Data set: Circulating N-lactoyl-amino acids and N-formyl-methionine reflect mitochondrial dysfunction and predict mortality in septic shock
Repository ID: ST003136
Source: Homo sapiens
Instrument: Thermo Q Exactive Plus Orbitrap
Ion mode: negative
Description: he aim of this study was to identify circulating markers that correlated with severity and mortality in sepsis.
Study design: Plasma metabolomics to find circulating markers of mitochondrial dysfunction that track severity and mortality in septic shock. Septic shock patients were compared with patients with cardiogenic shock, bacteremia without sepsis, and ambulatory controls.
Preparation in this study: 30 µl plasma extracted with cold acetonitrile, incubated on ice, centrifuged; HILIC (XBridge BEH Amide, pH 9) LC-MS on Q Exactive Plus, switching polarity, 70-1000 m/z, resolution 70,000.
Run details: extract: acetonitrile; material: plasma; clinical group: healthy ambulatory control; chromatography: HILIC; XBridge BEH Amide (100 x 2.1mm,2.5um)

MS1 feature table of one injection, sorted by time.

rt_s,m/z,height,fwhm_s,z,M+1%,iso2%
261,175.018,5.0e5,6,-,-,-
261,427.086,2.2e5,5,-,-,-
261,449.068,1.1e5,4,-,-,-
261,261.125,1.0e5,5,-,-,-
261,322.978,5.8e4,10,-,-,-
261,186.987,4.9e4,10,-,-,-
261,227.129,4.6e4,14,-,-,-
262,254.080,7.1e5,6,-,-,-
262,389.021,4.9e5,6,1,12,-
262,139.026,3.7e5,8,-,-,-
262,240.975,3.4e5,10,-,-,-
262,184.013,3.1e5,8,-,-,-
262,97.005,2.8e5,8,-,-,-
262,281.099,2.6e5,6,-,-,-
262,367.039,2.4e5,5,-,-,-
262,96.021,2.3e5,10,-,-,-
262,300.107,2.2e5,5,-,-,-
262,256.077,2.1e5,6,-,-,-
262,446.980,1.2e5,6,-,-,-
262,318.029,1.1e5,5,-,-,-
262,276.062,9.2e4,6,-,-,-
262,322.077,9.1e4,5,-,-,-
262,146.082,8.7e4,5,-,-,-
262,267.994,8.3e4,7,-,-,-
262,300.952,8.1e4,6,-,-,-
262,268.991,6.2e4,8,-,-,-
262,382.110,5.2e4,7,-,-,-
262,122.000,5.2e4,12,-,-,-
262,304.016,5.2e4,8,-,-,-
262,90.992,4.8e4,7,-,-,-
262,287.001,4.8e4,10,-,-,-
262,302.065,4.8e4,5,-,-,-
262,316.121,4.3e4,5,-,-,-
262,390.986,3.0e4,10,-,-,-
263,146.046,3.2e5,6,-,-,-
263,265.019,2.0e5,10,-,-,-
263,217.053,1.9e5,10,-,-,-
263,220.063,1.7e5,11,-,-,-
263,98.949,9.6e4,24,-,-,-
263,347.022,9.2e4,8,-,-,-
263,471.024,9.0e4,6,-,-,-
263,112.999,8.6e4,17,-,-,-
263,156.012,5.7e4,51,-,-,-
263,429.025,5.0e4,10,-,-,-
263,308.983,4.9e4,8,-,-,-
263,226.980,4.5e4,7,-,-,-
263,404.981,3.9e4,7,-,-,-
263,100.946,3.9e4,16,-,-,-
263,243.995,3.6e4,10,-,-,-
263,415.198,3.6e4,7,-,-,-
263,222.013,3.5e4,5,-,-,-
263,451.007,3.5e4,5,-,-,-
263,161.992,3.0e4,6,-,-,-
264,144.030,2.2e5,6,-,-,-
264,303.072,2.1e5,5,-,-,-
264,204.998,1.8e5,10,-,-,-
264,156.067,1.0e5,7,-,-,-
264,261.029,8.5e4,4,-,-,-
264,176.994,7.0e4,12,-,-,-
264,127.040,7.0e4,8,-,-,-
264,369.004,6.4e4,10,-,-,-
264,325.040,5.9e4,5,-,-,-
264,269.139,5.5e4,4,-,-,-
264,223.009,4.7e4,10,-,-,-
264,201.038,4.1e4,8,-,-,-
264,159.028,3.5e4,8,-,-,-
265,138.023,6.7e5,5,-,-,-
265,142.051,4.4e5,5,-,-,-
265,158.082,2.3e5,7,-,-,-
265,219.078,2.1e5,6,-,-,-
265,143.071,1.2e5,8,-,-,-
265,92.038,1.0e5,6,-,-,-
265,195.982,5.4e4,5,-,-,-
265,226.075,4.0e4,5,-,-,-
265,196.983,2.9e4,19,-,-,-
265,94.972,2.7e4,27,-,-,-
267,85.005,6.3e5,29,-,-,-
267,212.090,5.0e5,7,-,-,-
267,130.082,3.8e5,5,-,-,-
267,130.092,3.4e5,7,-,-,-
267,132.092,2.2e5,6,-,-,-
267,170.080,2.1e5,6,-,-,-
267,131.084,2.0e5,6,-,-,-
267,188.046,1.9e5,6,-,-,-
267,130.037,1.5e5,5,-,-,-
267,130.094,1.2e5,7,-,-,-
267,132.094,1.1e5,7,-,-,-
267,252.083,1.0e5,5,-,-,-
267,174.077,9.8e4,5,-,-,-
267,130.105,9.6e4,13,-,-,-
267,283.164,8.9e4,5,-,-,-
267,267.124,5.0e4,4,-,-,-
267,238.968,4.6e4,29,-,-,-
267,214.070,4.3e4,7,-,-,-
267,294.094,4.2e4,6,-,-,-
267,228.064,4.2e4,5,-,-,-
267,116.018,3.5e4,6,-,-,-
267,107.025,3.4e4,29,-,-,-
267,138.988,3.2e4,36,-,-,-
267,116.026,3.1e4,26,-,-,-
267,220.887,2.7e4,28,-,-,-
267,204.913,2.7e4,12,-,-,-
268,220.029,1.2e5,8,-,-,-
268,174.041,8.1e4,6,-,-,-
268,130.039,8.0e4,7,-,-,-
268,271.047,7.9e4,5,-,-,-
268,92.038,7.4e4,15,-,-,-
268,210.075,5.4e4,5,-,-,-
268,215.065,4.3e4,5,-,-,-
268,280.979,4.0e4,21,-,-,-
268,96.922,2.8e4,7,-,-,-
269,116.972,3.7e5,35,-,-,-
269,246.981,2.7e5,19,-,-,-
269,204.971,1.8e5,25,-,-,-
269,152.996,1.6e5,4,-,-,-
269,181.037,1.1e5,5,-,-,-
269,328.984,1.0e5,19,-,-,-
269,286.974,8.2e4,19,-,-,-
269,262.955,7.9e4,25,-,-,-
269,282.156,7.2e4,5,-,-,-
269,220.945,5.8e4,18,-,-,-
269,344.959,5.4e4,15,-,-,-
269,270.943,5.3e4,22,-,-,-
269,304.940,4.7e4,16,-,-,-
269,142.087,4.0e4,5,-,-,-
269,351.177,3.6e4,5,-,-,-
269,368.977,3.6e4,18,-,-,-
269,302.948,3.5e4,22,-,-,-
270,133.051,7.3e5,6,-,-,-
270,189.035,3.2e5,6,-,-,-
270,124.002,2.9e5,42,-,-,-
270,211.082,2.3e5,6,-,-,-
270,220.083,7.8e4,13,-,-,-
270,117.929,7.0e4,25,-,-,-
270,194.067,5.4e4,5,-,-,-
272,144.067,6.8e5,6,-,-,-
272,82.954,6.1e5,12,-,-,-
272,283.078,3.4e5,7,1,9,-
272,93.046,2.7e5,6,-,-,-
272,84.951,2.0e5,25,-,-,-
272,127.001,1.3e5,41,-,-,-
272,311.116,1.0e5,5,-,-,-
272,249.079,7.7e4,6,-,-,-
272,415.125,7.4e4,16,-,-,-
272,304.044,5.9e4,6,-,-,-
272,252.089,5.9e4,6,-,-,-
272,255.035,4.6e4,12,-,-,-
272,233.057,3.9e4,11,-,-,-
272,114.031,2.9e4,12,-,-,-
273,130.051,8.5e5,7,1,6,-
273,138.017,4.8e5,6,-,-,-
273,173.994,3.4e5,5,-,-,-
273,198.038,3.3e5,6,-,-,-
273,287.068,3.0e5,5,-,-,-
273,220.020,2.7e5,6,-,-,-
273,300.112,2.3e5,8,-,-,-
273,337.125,1.7e5,6,-,-,-
273,201.013,9.8e4,5,-,-,-
273,157.037,7.8e4,15,-,-,-
273,200.043,7.8e4,13,-,-,-
273,178.010,6.5e4,5,-,-,-
273,156.028,5.0e4,7,-,-,-
273,143.054,4.1e4,5,-,-,-
274,258.075,4.4e5,6,-,-,-
274,150.040,4.2e5,10,-,-,-
274,230.047,3.6e5,7,1,7,-
274,146.046,2.6e5,7,-,-,-
274,206.002,2.5e5,6,-,-,-
274,319.077,2.5e5,6,-,-,-
274,188.036,2.4e5,8,-,-,-
274,233.021,1.8e5,7,-,-,-
274,260.072,1.5e5,6,-,-,-
274,120.996,1.4e5,8,-,-,-
274,100.041,1.3e5,12,-,-,-
274,279.089,1.2e5,7,-,-,-
274,92.026,1.0e5,45,-,-,-
274,270.039,1.0e5,7,-,-,-
274,207.999,9.6e4,6,-,-,-
274,322.009,8.2e4,7,-,-,-
274,181.072,7.8e4,7,-,-,-
274,236.971,7.3e4,36,-,-,-
274,217.048,6.6e4,5,-,-,-
274,312.050,6.0e4,5,-,-,-
274,173.026,5.9e4,5,-,-,-
274,155.046,5.9e4,13,-,-,-
274,213.113,5.6e4,5,-,-,-
274,194.046,5.4e4,9,-,-,-
274,76.012,5.1e4,7,-,-,-
274,352.043,4.1e4,6,-,-,-
274,322.040,3.5e4,6,-,-,-
274,336.011,3.1e4,6,-,-,-
274,324.006,3.0e4,5,-,-,-
274,278.093,2.7e4,6,-,-,-
275,102.020,7.0e5,8,1,3,10
275,145.014,4.4e5,7,-,-,-
275,260.023,3.2e5,9,-,-,-
275,222.098,2.3e5,7,-,-,-
275,223.020,1.9e5,25,-,-,-
275,82.030,1.6e5,10,-,-,-
275,282.005,1.4e5,9,-,-,-
275,179.997,1.3e5,6,-,-,-
275,340.125,9.2e4,7,-,-,-
275,305.023,7.9e4,18,-,-,-
275,172.062,7.1e4,11,-,-,-
275,365.120,6.7e4,7,-,-,-
275,283.103,6.3e4,5,-,-,-
275,345.016,6.3e4,18,-,-,-
275,232.026,6.0e4,7,-,-,-
275,193.035,3.4e4,14,-,-,-
275,223.009,3.3e4,5,-,-,-
276,181.010,5.3e5,22,-,-,-
276,147.030,5.0e5,16,1,6,-
276,199.059,2.2e5,15,-,-,-
276,263.012,1.4e5,19,-,-,-
276,114.936,1.0e5,32,-,-,-
276,211.098,1.0e5,5,-,-,-
276,324.094,1.0e5,8,-,-,-
276,259.013,9.0e4,5,-,-,-
276,371.149,8.3e4,6,-,-,-
276,299.098,7.4e4,7,-,-,-
276,372.097,5.3e4,6,-,-,-
276,307.085,4.6e4,10,-,-,-
276,142.999,3.8e4,18,-,-,-
276,410.987,3.2e4,17,-,-,-
276,352.946,2.7e4,15,-,-,-
278,369.134,3.7e5,11,1,15,-
278,156.053,1.7e5,13,-,-,-
278,171.041,1.5e5,10,-,-,-
278,277.069,1.3e5,5,-,-,-
278,147.066,9.5e4,5,-,-,-
278,187.109,9.4e4,7,-,-,-
278,132.997,9.2e4,8,-,-,-
278,215.104,9.1e4,10,-,-,-
278,331.071,8.4e4,7,-,-,-
278,122.025,5.5e4,37,-,-,-
278,211.002,5.2e4,6,-,-,-
278,113.061,4.9e4,10,-,-,-
278,196.994,4.5e4,11,-,-,-
278,301.060,3.4e4,5,-,-,-
278,200.093,3.1e4,6,-,-,-
278,162.023,2.9e4,6,-,-,-
279,99.007,6.7e5,17,-,-,-
279,94.981,3.7e5,7,-,-,-
279,296.099,2.5e5,7,-,-,-
279,141.067,2.3e5,6,-,-,-
279,100.986,2.0e5,16,-,-,-
279,102.056,1.7e5,6,-,-,-
279,173.057,1.6e5,10,-,-,-
279,178.072,1.3e5,6,-,-,-
279,326.125,1.1e5,7,-,-,-
279,164.978,1.1e5,8,-,-,-
279,217.119,1.1e5,7,-,-,-
279,142.996,1.0e5,6,-,-,-
279,182.989,9.9e4,7,-,-,-
279,145.062,9.8e4,6,-,-,-
279,332.145,9.5e4,7,-,-,-
279,244.032,9.4e4,5,-,-,-
279,286.079,7.2e4,7,-,-,-
279,339.110,7.1e4,6,-,-,-
279,144.976,6.8e4,6,-,-,-
279,152.048,5.6e4,10,-,-,-
279,141.012,4.0e4,6,-,-,-
279,127.051,3.9e4,10,-,-,-
279,180.952,3.7e4,12,-,-,-
279,118.051,3.2e4,5,-,-,-
279,128.010,3.2e4,5,-,-,-
279,365.136,2.9e4,5,-,-,-
279,134.036,2.9e4,31,-,-,-
280,202.109,6.2e5,6,1,11,-
280,334.126,3.6e5,5,-,-,-
280,283.030,2.4e5,6,-,-,-
280,188.083,2.0e5,6,-,-,-
280,234.976,2.0e5,37,-,-,-
280,282.034,6.1e4,6,-,-,-
280,141.011,4.7e4,16,-,-,-
280,76.970,4.1e4,29,-,-,-
280,282.083,4.0e4,6,-,-,-
280,132.030,3.9e4,12,-,-,-
280,204.088,3.5e4,5,-,-,-
280,227.005,3.5e4,22,-,-,-
280,173.082,3.3e4,14,-,-,-
280,135.030,3.2e4,19,-,-,-
280,175.061,3.2e4,14,-,-,-
280,158.046,3.1e4,7,-,-,-
280,192.088,3.0e4,5,-,-,-
281,221.053,7.2e4,13,-,-,-
282,204.014,8.4e5,9,1,5,-
282,286.017,2.5e5,5,-,-,-
282,266.014,1.9e5,7,-,-,-
282,111.031,1.8e5,5,-,-,-
282,226.058,1.4e5,8,-,-,-
282,244.006,1.3e5,7,-,-,-
282,346.038,1.1e5,5,-,-,-
282,368.020,8.8e4,5,-,-,-
282,225.996,8.0e4,5,-,-,-
282,245.043,5.5e4,9,-,-,-
282,198.001,4.7e4,8,-,-,-
282,261.972,3.4e4,8,-,-,-
282,106.986,2.7e4,9,-,-,-
284,469.056,1.6e5,9,-,-,-
284,181.952,1.1e5,6,-,-,-
284,283.078,9.3e4,6,-,-,-
284,142.087,9.1e4,7,-,-,-
284,182.013,4.3e4,13,-,-,-
285,122.000,2.5e5,4,-,-,-
285,403.122,1.8e5,5,-,-,-
285,504.132,1.6e5,8,1,18,-
285,278.044,3.6e4,6,-,-,-
285,127.897,3.3e4,14,-,-,-
285,356.029,3.0e4,5,-,-,-
286,222.135,6.7e5,9,1,10,-
286,385.088,6.1e5,7,1,17,-
286,214.102,4.3e5,5,-,-,-
286,673.193,4.2e5,5,1,23,-
286,403.027,3.8e5,8,-,-,-
286,112.015,2.9e5,9,-,-,-
286,608.049,2.7e5,7,1,24,-
286,322.065,2.5e5,6,-,-,-
286,140.023,1.7e5,9,-,-,-
286,166.003,1.6e5,7,-,-,-
286,305.039,1.6e5,5,-,-,-
286,343.187,1.0e5,5,-,-,-
286,107.050,9.1e4,5,-,-,-
286,106.044,9.0e4,6,-,-,-
286,878.212,7.6e4,5,-,-,-
286,294.993,6.8e4,8,-,-,-
286,125.900,6.4e4,8,-,-,-
286,132.020,5.9e4,50,-,-,-
286,401.062,5.7e4,6,-,-,-
286,205.119,5.3e4,4,-,-,-
286,171.103,5.2e4,47,-,-,-
286,407.070,4.7e4,6,-,-,-
286,218.030,4.7e4,36,-,-,-
286,166.013,4.3e4,9,-,-,-
286,570.093,4.1e4,6,-,-,-
286,472.031,3.1e4,7,-,-,-
286,97.018,3.1e4,5,-,-,-
286,606.083,2.9e4,5,-,-,-
287,262.070,3.8e5,7,1,14,-
287,797.096,3.2e5,6,1,30,-
287,111.031,3.1e5,7,-,-,-
287,590.109,2.0e5,6,1,29,-
287,383.123,1.2e5,5,-,-,-
287,163.040,1.1e5,7,-,-,-
287,267.010,1.1e5,9,-,-,-
287,202.049,9.0e4,7,-,-,-
287,813.070,8.4e4,6,-,-,-
287,181.064,8.1e4,5,-,-,-
287,588.144,5.9e4,5,-,-,-
287,795.129,5.8e4,5,-,-,-
287,119.050,5.3e4,6,-,-,-
287,277.074,5.1e4,6,-,-,-
287,280.084,4.9e4,6,-,-,-
287,373.043,4.2e4,6,-,-,-
287,208.062,4.0e4,5,-,-,-
287,297.145,4.0e4,5,-,-,-
287,88.988,3.5e4,18,-,-,-
287,125.036,3.4e4,30,-,-,-
287,207.051,2.7e4,14,-,-,-
287,171.020,2.7e4,13,-,-,-
288,264.035,5.0e5,12,-,-,-
288,239.991,2.1e5,11,-,-,-
288,360.130,1.6e5,6,-,-,-
288,409.035,1.6e5,9,-,-,-
288,166.029,1.2e5,6,-,-,-
288,281.957,1.0e5,8,-,-,-
288,467.091,8.1e4,6,-,-,-
288,241.988,7.7e4,9,-,-,-
288,344.073,6.4e4,7,-,-,-
288,148.040,6.3e4,30,-,-,-
288,299.968,6.1e4,9,-,-,-
288,238.025,5.2e4,7,-,-,-
288,217.083,4.6e4,6,-,-,-
288,443.047,3.3e4,5,-,-,-
288,284.052,3.1e4,6,-,-,-
288,245.078,3.0e4,8,-,-,-
288,384.066,3.0e4,7,-,-,-
288,140.035,2.8e4,32,-,-,-
288,138.020,2.8e4,20,-,-,-
290,339.092,3.3e5,6,-,-,-
290,194.906,1.2e5,11,-,-,-
290,361.007,4.0e4,13,-,-,-
290,284.268,3.4e4,40,-,-,-
291,134.028,6.0e5,6,-,-,-
291,145.014,3.6e5,11,-,-,-
291,242.052,1.5e5,8,-,-,-
291,379.069,1.3e5,9,-,-,-
291,182.114,1.2e5,8,-,-,-
291,211.098,9.7e4,7,-,-,-
291,156.064,7.6e4,6,-,-,-
291,125.900,6.4e4,13,-,-,-
291,200.986,6.1e4,16,-,-,-
291,192.029,6.0e4,13,-,-,-
291,282.135,5.3e4,7,-,-,-
291,350.078,4.8e4,9,-,-,-
291,378.072,4.5e4,6,-,-,-
291,267.090,3.6e4,5,-,-,-
291,324.073,3.4e4,8,-,-,-
291,127.999,3.4e4,44,-,-,-
291,150.017,2.8e4,9,-,-,-
